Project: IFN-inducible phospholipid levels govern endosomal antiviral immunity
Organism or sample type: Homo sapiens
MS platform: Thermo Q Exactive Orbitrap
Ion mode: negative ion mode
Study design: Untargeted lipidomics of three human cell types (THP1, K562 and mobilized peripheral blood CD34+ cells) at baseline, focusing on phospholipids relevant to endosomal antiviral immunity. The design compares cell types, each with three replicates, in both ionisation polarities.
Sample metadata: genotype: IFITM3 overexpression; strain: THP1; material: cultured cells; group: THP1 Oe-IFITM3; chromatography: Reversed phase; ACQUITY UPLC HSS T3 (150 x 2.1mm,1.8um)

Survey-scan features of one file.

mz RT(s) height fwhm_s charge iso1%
323.2219 505 9.7e3 5 - -
309.2065 505 7.4e3 6 - -
387.2770 505 6.8e3 4 - -
566.3853 506 2.4e4 6 1 32
341.1441 506 1.6e4 5 - -
627.4140 506 1.2e4 8 - -
573.4939 506 7.4e3 4 - -
411.2535 506 7.0e3 4 - -
397.2377 506 6.7e3 3 - -
429.1757 506 6.1e3 3 - -
489.3056 506 5.1e3 4 - -
182.9885 506 4.8e3 45 - -
295.1385 506 4.8e3 7 - -
524.3355 506 4.6e3 9 - -
552.3698 506 2.9e4 6 1 30
466.2951 506 2.2e4 4 1 33
253.1819 506 8.6e3 27 - -
229.1097 506 4.9e3 8 - -
150.0668 507 2.1e4 5 - -
506.1502 507 4.9e3 11 - -
301.2185 507 7.7e3 6 - -
228.1692 507 5.0e3 4 - -
423.2788 508 7.6e3 8 - -
169.0980 508 7.1e3 39 - -
506.2930 508 4.9e3 5 - -
564.3472 509 7.0e3 2 - -
370.9523 509 5.9e3 9 - -
305.0244 509 5.6e3 45 - -
306.1362 509 5.3e3 4 - -
655.4245 509 1.1e4 2 - -
419.3035 509 8.2e3 6 - -
482.2991 509 6.5e3 4 - -
718.4204 509 5.8e3 2 - -
420.3234 509 5.5e3 8 - -
517.3154 509 5.3e3 9 - -
465.3086 509 5.1e3 3 - -
471.3348 510 1.7e4 9 1 23
512.3379 510 8.9e3 3 - -
1281.0027 510 5.0e3 11 - -
681.2995 511 2.4e4 4 1 34
